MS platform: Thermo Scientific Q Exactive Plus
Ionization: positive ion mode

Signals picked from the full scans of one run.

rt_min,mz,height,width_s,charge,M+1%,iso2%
13.20,401.3405,2.1e6,3,1,31,-
13.20,426.3567,1.2e6,3,1,26,-
13.20,441.3285,9.3e5,5,2,43,-
13.20,311.1669,8.3e5,3,-,-,-
13.20,296.1460,6.2e5,2,2,30,-
13.20,580.3964,4.9e5,5,2,62,-
13.21,558.3835,5.1e5,5,2,63,-
13.24,110.5215,1.9e6,6,-,-,-
13.24,482.3313,5.9e5,3,-,-,-
13.24,536.3701,5.0e5,5,2,66,-
13.25,144.9819,3.8e6,59,-,-,-
13.25,439.3562,3.1e6,3,1,32,-
13.25,276.1590,2.4e6,3,-,-,-
13.25,291.1949,2.3e6,3,-,-,-
13.25,146.9800,1.8e6,143,-,-,-
13.25,746.5241,9.9e5,10,1,38,10
13.25,514.3574,8.0e5,4,2,40,-
13.25,394.2791,7.4e5,3,-,-,-
13.25,438.3054,7.3e5,3,-,-,-
13.25,326.6915,7.3e5,3,-,-,-
13.25,658.4359,6.6e5,12,1,36,17
13.25,776.5706,4.9e5,6,1,48,-
13.25,421.3458,4.7e5,3,-,-,-
13.27,492.3441,6.6e5,4,2,52,-
13.28,110.5215,1.4e6,19,-,-,-
13.28,584.3623,9.0e5,4,1,38,-
13.28,470.3313,6.9e5,4,2,56,-
13.28,672.4513,6.3e5,9,1,39,-
13.29,275.1224,2.6e6,3,2,26,-
13.29,556.4033,1.2e6,6,1,28,-
13.29,476.2734,7.5e5,3,-,-,-
13.31,196.1512,1.7e6,3,-,-,-
13.31,598.4146,6.8e5,5,1,28,-
13.31,255.2314,6.2e5,3,-,-,-
13.32,556.3681,2.7e6,4,1,30,7
13.32,512.3780,2.4e6,4,1,29,-
13.32,627.4301,7.0e5,6,1,36,12
13.32,737.5003,5.9e5,6,1,41,-
13.32,646.9563,4.8e5,5,2,45,-
13.33,296.1460,4.1e6,3,2,31,-
13.33,523.2981,1.3e6,3,2,51,-
13.33,410.3104,1.0e6,6,-,-,-
13.33,715.5186,8.5e5,6,1,39,16
13.33,624.4413,8.0e5,5,2,64,-
13.33,454.3360,6.7e5,4,-,-,-
13.33,306.1515,5.5e5,3,-,-,-
13.33,596.2631,5.1e5,4,-,-,-
13.33,358.2632,4.8e5,6,2,33,-
13.35,638.1855,3.9e6,3,1,38,-
13.35,468.3521,3.4e6,4,1,25,-
13.35,279.2314,2.7e6,3,1,21,-
13.35,643.1409,2.0e6,4,1,38,-
13.35,621.1588,1.7e6,2,1,39,-
13.35,498.2815,1.6e6,4,1,21,-
13.35,366.2844,1.2e6,3,-,-,-
13.35,429.2815,9.3e5,3,-,-,-
13.35,602.4281,9.3e5,6,2,58,-
13.35,379.0695,5.7e5,2,-,-,-
13.35,407.2998,5.3e5,3,-,-,-
13.35,565.3914,5.0e5,6,-,-,-
13.35,473.3077,4.9e5,3,-,-,-
13.36,380.2999,3.1e6,3,1,20,-
13.36,363.2735,1.0e6,2,-,-,-
13.36,580.4149,8.8e5,5,2,73,-
13.36,385.2553,8.6e5,2,-,-,-
13.36,336.2738,5.3e5,3,-,-,-
13.37,358.3672,6.5e5,5,1,23,-
13.37,454.3881,5.1e5,2,-,-,-
13.39,558.4017,1.1e6,5,2,58,-
13.39,297.2419,5.9e5,4,-,-,-
13.39,499.3507,4.7e5,9,-,-,-
13.40,536.3883,1.0e6,6,2,64,-
13.41,311.1635,7.6e5,3,-,-,-
13.41,471.3389,5.6e5,3,-,-,-
13.43,570.3836,2.4e6,5,1,31,-
13.43,514.3753,1.2e6,6,2,60,-
13.44,336.5429,2.3e6,3,2,35,-
13.44,658.4720,2.3e6,6,1,38,-
13.44,599.1147,2.2e6,3,-,-,-
13.44,357.0562,1.4e6,4,2,38,-
13.44,449.3261,1.2e6,3,2,42,-
13.44,378.5697,5.5e5,3,-,-,-
13.45,450.2030,3.3e6,3,1,26,29
13.45,433.1765,2.2e6,3,-,-,-
13.45,427.3132,2.0e6,3,2,46,-
13.45,492.3623,1.5e6,6,2,54,-
13.45,730.5292,1.3e6,7,1,35,-
13.45,642.4410,1.1e6,5,1,32,-
13.45,587.4031,5.4e5,3,2,41,-
13.45,688.4828,4.8e5,7,1,40,-
13.47,322.2582,4.2e6,4,1,16,-
13.47,235.1689,1.8e6,3,-,-,-
13.47,792.5655,1.0e6,4,-,-,-
13.47,405.3000,9.5e5,3,-,-,-
13.47,480.3071,8.9e5,5,1,29,-
13.47,435.1734,6.3e5,3,-,-,-
13.47,277.2158,4.9e5,4,-,-,-
13.48,748.5396,2.9e6,4,1,39,-
13.48,327.2135,2.6e6,3,-,-,-
13.48,249.1845,1.8e6,3,-,-,-
13.48,470.3494,1.3e6,6,2,51,-
13.48,281.2471,1.3e6,3,-,-,-
13.48,305.2316,9.2e5,5,-,-,-
13.48,295.2263,8.5e5,4,-,-,-
13.48,299.2575,7.0e5,5,-,-,-
13.48,565.3912,6.7e5,4,2,61,-
13.48,287.2211,6.1e5,3,-,-,-
13.49,586.4150,1.8e6,4,1,28,-
13.49,349.2579,1.7e6,3,-,-,-
13.49,414.2268,1.0e6,4,-,-,-
13.49,448.3365,9.3e5,6,2,60,-
13.49,438.2967,9.2e5,3,-,-,-
13.49,630.4411,8.4e5,4,-,-,-
13.50,522.3540,3.8e6,4,1,29,7
13.50,144.9818,3.7e6,62,-,-,-
13.50,542.3885,2.7e6,4,1,22,13
13.50,415.2658,2.5e6,3,1,21,-
13.50,308.2790,2.3e6,4,1,19,-
13.50,291.2525,1.1e6,4,-,-,-
13.50,459.2920,9.8e5,4,1,23,-
13.50,804.5656,8.9e5,11,1,43,-
13.50,642.4045,8.0e5,5,1,30,-
13.50,393.2838,7.0e5,4,-,-,-
13.50,716.4774,5.4e5,13,1,45,-
13.52,614.4462,9.3e5,3,-,-,-
13.52,521.3651,8.4e5,5,2,58,-
13.52,665.4431,7.3e5,3,-,-,-
13.52,643.4618,6.9e5,2,-,-,-
13.52,730.4926,5.4e5,9,-,-,-
13.53,621.4169,1.3e6,3,-,-,-
13.53,599.4351,1.1e6,3,-,-,-
13.53,499.3517,8.4e5,4,2,64,-
13.54,555.4090,2.4e6,3,1,31,10
13.54,577.3906,2.3e6,4,1,34,11
13.54,570.4198,1.5e6,3,-,-,-
13.54,477.3391,8.1e5,4,2,38,-
13.54,539.3174,5.9e5,2,-,-,-
13.54,834.6119,4.7e5,7,1,43,-
13.56,500.3587,9.9e5,3,-,-,-
13.56,598.3785,4.9e5,3,-,-,-
13.56,263.2364,4.8e5,5,-,-,-
13.57,533.3642,3.9e6,3,1,41,9
13.57,614.4093,2.4e6,5,1,34,-
13.57,526.3932,2.3e6,3,1,30,-
13.57,478.3467,1.9e6,3,2,64,-
13.57,281.2468,1.1e6,4,-,-,-
13.57,269.2081,7.7e5,3,-,-,-
13.57,351.2495,5.4e5,2,-,-,-
13.57,656.4570,5.0e5,5,-,-,-
13.58,151.0961,3.3e6,3,-,-,-
13.58,468.3876,1.9e6,2,-,-,-
13.58,89.0582,1.2e6,4,-,-,-
13.58,653.4619,9.2e5,5,2,51,-
13.58,85.0999,9.1e5,4,-,-,-
13.58,512.4139,7.5e5,3,-,-,-
13.58,330.2628,7.3e5,4,-,-,-
13.58,133.0857,7.1e5,2,-,-,-
13.58,487.3231,6.9e5,3,-,-,-
13.58,675.4755,6.8e5,5,2,76,-
13.58,363.2735,6.1e5,2,-,-,-
13.58,385.2548,6.1e5,3,-,-,-
13.58,594.4123,6.0e5,6,2,59,-
13.58,616.4239,5.6e5,5,2,60,-
13.58,283.1742,5.3e5,3,-,-,-
13.60,456.3334,4.1e6,3,2,36,-
13.60,482.3680,2.5e6,3,1,34,-
13.60,424.3619,2.3e6,3,1,18,-
13.60,195.1221,2.0e6,3,-,-,-
13.60,239.1483,1.5e6,3,-,-,-
13.60,89.0598,1.4e6,4,-,-,-
13.60,380.3353,1.2e6,4,-,-,-
13.60,85.1014,1.0e6,5,-,-,-
13.60,631.4491,9.0e5,5,2,83,-
13.60,795.5415,8.6e5,5,1,50,-
13.60,707.4526,8.4e5,5,1,36,-
13.60,685.4710,7.6e5,5,1,63,-
13.60,773.5601,5.9e5,7,1,60,-
13.60,395.7973,5.0e5,7,-,-,-
13.60,572.4000,4.9e5,9,2,69,-
13.60,848.5915,4.9e5,3,-,-,-
13.61,573.3020,2.6e6,6,1,26,-
13.61,438.3415,2.4e6,5,1,27,-
13.61,609.4358,1.2e6,5,2,76,-
13.61,344.2552,1.2e6,2,-,-,-
13.61,595.2843,7.3e5,6,1,28,-
13.61,550.3857,5.3e5,5,-,-,-
13.62,555.2916,2.4e6,6,1,28,-
13.62,425.8074,1.2e6,3,2,29,-
13.62,850.6070,1.1e6,3,-,-,-
13.62,387.2836,9.3e5,7,2,51,-
13.62,272.2579,9.1e5,3,-,-,-
13.62,436.7989,6.7e5,2,-,-,-
13.62,506.3597,5.3e5,6,2,47,-
13.64,488.3570,1.9e6,3,1,28,-
13.64,403.7945,1.4e6,3,2,42,-
13.64,394.3157,9.7e5,4,-,-,-
13.65,361.2342,4.3e6,3,1,23,-
13.65,412.3078,3.2e6,3,2,46,-
13.65,806.5814,3.2e6,4,1,38,15
13.65,405.2603,2.6e6,3,-,-,-
13.65,227.1274,1.4e6,3,-,-,-
13.65,383.2784,1.4e6,3,-,-,-
13.65,587.4227,1.1e6,6,2,61,-
13.65,414.7856,1.1e6,3,-,-,-
13.65,219.1741,9.3e5,2,-,-,-
13.65,449.2862,6.6e5,3,-,-,-
13.65,121.0645,5.7e5,3,-,-,-
13.65,830.2265,5.1e5,2,-,-,-
13.65,835.1823,4.8e5,3,-,-,-
13.66,381.7816,5.3e5,3,-,-,-
13.68,628.4252,2.1e6,5,1,33,-
13.68,565.4097,1.2e6,6,2,58,-
13.69,543.3962,1.3e6,6,2,67,-
13.69,473.3614,1.3e6,3,1,37,-
13.69,723.4851,8.6e5,2,-,-,-
13.69,644.4565,7.9e5,4,1,31,-
13.69,455.3510,6.1e5,3,-,-,-
13.70,600.4304,1.2e6,5,1,26,-
13.70,540.5334,9.1e5,54,-,-,-
13.70,700.4824,8.7e5,5,1,22,-
13.70,270.2423,5.7e5,2,-,-,-
13.72,716.5134,1.8e6,7,1,41,-
13.72,521.3831,1.7e6,6,2,52,-
13.72,679.4584,1.7e6,3,1,33,-
13.72,657.4771,1.7e6,3,1,38,-
13.72,556.4042,1.5e6,5,-,-,-
13.72,700.4466,5.0e5,5,1,34,-
13.73,788.5704,1.1e6,7,1,47,-
13.73,594.4121,4.7e5,6,2,70,-
13.74,635.4322,2.9e6,3,1,34,-
13.74,613.4506,2.6e6,3,1,34,-
13.74,572.3991,6.3e5,5,2,61,-
13.74,774.5191,4.7e5,6,-,-,-
13.75,499.3706,1.7e6,6,2,57,-
13.75,269.2468,9.6e5,3,-,-,-
13.75,550.3856,8.3e5,5,2,51,-
13.75,500.3588,5.3e5,3,2,61,-
13.77,279.1584,4.1e6,3,1,18,-
13.77,149.0229,2.9e6,3,-,-,-
13.77,477.3569,1.7e6,6,2,44,-
13.77,478.3463,1.4e6,4,-,-,-
13.78,214.2159,2.9e6,3,1,12,-
13.78,791.1554,1.5e6,3,1,44,-
13.78,862.6068,7.2e5,9,-,-,-
13.78,528.3726,7.1e5,5,2,54,-
13.78,228.2318,6.2e5,4,-,-,-
13.79,786.2003,3.8e6,3,1,43,-
13.79,456.3336,2.8e6,3,2,44,-
13.79,297.2417,9.2e5,6,-,-,-
13.79,279.2311,5.6e5,4,-,-,-
13.79,563.3537,5.5e5,2,-,-,-
13.81,434.3207,3.5e6,4,2,45,-
13.81,341.2291,2.6e6,3,-,-,-
13.81,336.2735,2.4e6,3,-,-,-
13.81,672.4869,2.3e6,3,1,41,-
13.81,672.4506,2.0e6,5,1,37,-
13.81,319.2470,1.1e6,3,-,-,-
13.81,506.3596,8.4e5,6,2,45,-
13.81,726.5081,5.4e5,6,2,74,-
13.82,526.4300,1.9e6,3,-,-,-
13.82,363.2732,1.4e6,3,-,-,-
13.82,688.4820,8.2e5,4,-,-,-
13.82,623.4327,6.7e5,5,2,40,-
13.82,111.5215,4.7e5,12,-,-,-
13.83,806.5806,2.2e6,3,1,51,-
13.83,412.3074,1.5e6,3,2,46,-
13.83,644.4562,1.4e6,5,-,-,-
13.83,484.3466,9.4e5,5,2,43,-
13.83,403.7945,8.1e5,3,-,-,-
13.83,455.8456,6.6e5,6,-,-,-
13.83,515.3164,5.7e5,4,-,-,-
13.83,704.4951,5.3e5,5,2,93,-
13.83,714.4971,5.3e5,6,-,-,-
13.83,765.4951,4.9e5,5,-,-,-
13.85,482.4033,4.2e6,3,1,27,-
13.85,556.4039,3.1e6,5,1,30,-
13.85,326.1956,2.7e6,3,-,-,-
13.85,429.2811,2.4e6,4,1,24,-
13.85,600.4300,1.7e6,4,1,31,-
13.85,303.1798,1.5e6,4,-,-,-
13.85,89.0583,1.1e6,5,-,-,-
13.85,85.0999,1.0e6,5,-,-,-
13.85,473.3067,9.7e5,5,-,-,-
13.85,510.3620,9.6e5,4,-,-,-
13.85,407.2993,6.5e5,3,-,-,-
13.85,682.4828,6.1e5,6,2,102,-
13.85,475.3013,6.1e5,3,-,-,-
13.85,446.8310,4.8e5,6,2,41,-
13.86,205.1945,1.4e6,5,-,-,-
13.86,89.0598,8.1e5,5,-,-,-
13.86,85.1014,7.0e5,5,-,-,-
13.86,482.3222,6.7e5,3,-,-,-
13.86,579.4066,6.1e5,5,2,60,-
13.87,111.0199,3.7e6,24,-,-,-
13.87,438.3776,3.4e6,3,-,-,-
13.87,110.5214,8.7e5,13,-,-,-
13.87,723.4852,7.9e5,3,-,-,-
13.87,660.4688,7.7e5,6,2,74,-
13.87,676.4245,6.3e5,3,-,-,-
13.87,517.3329,5.5e5,5,-,-,-
13.87,253.1640,5.4e5,2,-,-,-
13.87,820.5965,5.2e5,8,-,-,-
13.89,394.3514,1.3e6,3,-,-,-
13.89,632.3984,1.1e6,2,-,-,-
13.89,638.4568,9.1e5,7,2,67,-
13.89,545.3646,8.0e5,3,-,-,-
13.89,97.4240,5.7e5,17,-,-,-
13.90,848.6277,3.8e6,9,1,52,14
13.90,679.4583,1.7e6,3,-,-,-
13.90,529.3806,1.1e6,3,-,-,-
13.90,435.8088,1.0e6,8,2,46,-
13.91,327.2498,4.1e6,3,-,-,-
13.91,635.4323,2.3e6,3,1,32,-
13.91,588.3717,1.5e6,5,1,39,-
13.91,501.3383,1.4e6,3,-,-,-
13.91,613.4503,1.3e6,3,-,-,-
13.91,479.3563,6.8e5,4,-,-,-
13.91,416.8062,5.2e5,9,-,-,-
13.93,265.2521,2.6e6,3,-,-,-
13.93,569.4245,2.2e6,4,-,-,-
13.93,544.3463,2.2e6,5,1,34,-
13.93,507.3674,2.0e6,3,2,61,-
13.93,686.4665,1.8e6,5,1,43,-
13.93,424.8177,1.7e6,9,2,43,-
13.93,396.2187,1.2e6,3,-,-,-
13.93,524.3696,9.8e5,5,-,-,-
13.93,433.3307,9.2e5,9,2,34,-
13.94,594.4302,1.4e6,6,2,66,-
13.94,616.4426,9.3e5,6,2,68,-
13.95,457.3122,3.9e6,3,-,-,-
13.95,485.3545,3.8e6,3,2,52,-
13.95,732.5448,2.6e6,7,1,32,-
13.95,500.3203,2.2e6,3,1,35,-
13.95,174.1274,1.1e6,181,-,-,-
13.95,435.3305,1.0e6,4,-,-,-
13.95,570.4559,5.7e5,3,-,-,-
13.95,758.4876,4.7e5,3,-,-,-
13.96,526.4300,1.4e6,3,-,-,-
13.96,758.5234,1.1e6,6,1,41,-
13.96,465.8196,6.2e5,5,-,-,-
13.96,764.4788,5.9e5,4,-,-,-
13.98,482.4033,2.3e6,3,1,30,-
13.98,85.0999,1.7e6,3,-,-,-
13.98,774.5547,1.7e6,5,1,39,-
13.98,572.4168,1.4e6,7,2,60,-
13.98,85.1014,1.3e6,4,-,-,-
13.98,454.8279,8.7e5,3,-,-,-
13.98,908.6481,8.3e5,3,-,-,-
13.98,391.3042,8.2e5,4,-,-,-
13.98,832.5602,6.4e5,5,1,38,-
13.98,89.0583,5.0e5,4,-,-,-
13.99,413.2863,3.3e6,4,-,-,-
13.99,438.3777,3.0e6,3,1,30,-
13.99,432.8143,1.3e6,3,2,57,-
13.99,394.3515,1.1e6,3,-,-,-
13.99,165.1118,8.4e5,3,-,-,-
13.99,436.3623,8.2e5,3,-,-,-
13.99,720.4506,6.7e5,3,1,48,-
13.99,97.4248,5.2e5,4,-,-,-
14.00,482.3227,4.1e6,4,1,25,-
14.00,456.2943,2.2e6,3,1,25,-
14.00,864.6228,2.0e6,3,1,40,-
14.00,512.3777,1.5e6,3,1,24,-
14.00,550.4038,1.5e6,8,2,80,-
14.00,443.8062,1.3e6,3,2,38,-
14.00,461.2495,1.2e6,2,-,-,-
14.00,846.6119,1.0e6,7,1,50,-
14.00,504.3045,5.7e5,3,-,-,-
14.00,649.4474,5.5e5,5,-,-,-
14.02,346.2709,2.1e6,3,-,-,-
14.02,369.2603,1.7e6,2,-,-,-
14.02,676.4246,1.4e6,3,1,37,-
14.02,283.2238,1.1e6,4,-,-,-
14.02,261.2418,6.0e5,6,-,-,-
14.02,702.4980,5.8e5,5,1,47,-
14.02,402.2891,4.8e5,3,-,-,-
14.03,468.3520,2.3e6,4,1,25,-
14.03,410.8023,1.9e6,3,2,39,-
14.03,528.3908,1.9e6,6,2,58,-
14.03,421.7933,1.6e6,3,2,43,-
14.03,730.4932,1.4e6,5,1,38,-
14.03,228.2319,8.2e5,3,-,-,-
14.03,432.3233,8.0e5,6,2,47,-
14.03,434.8012,5.2e5,7,2,41,-
14.03,423.8102,5.2e5,7,2,47,-
14.03,579.4068,5.2e5,5,-,-,-
14.04,632.3994,1.8e6,3,1,34,-
14.04,658.4720,9.1e5,5,1,32,-
14.04,462.3341,7.0e5,3,2,49,-
14.04,557.3942,6.1e5,7,2,59,-
14.06,320.2791,2.1e6,3,-,-,-
14.06,506.3782,1.8e6,7,2,53,-
14.06,299.2577,1.5e6,3,-,-,-
14.06,614.4462,1.3e6,5,1,33,-
14.06,564.2947,1.3e6,3,-,-,-
14.06,388.7895,8.0e5,3,-,-,-
14.06,781.5263,6.0e5,3,1,55,-
14.07,424.3261,2.5e6,3,1,24,-
14.07,588.3731,2.5e6,3,1,34,-
14.07,440.3211,8.5e5,4,2,48,-
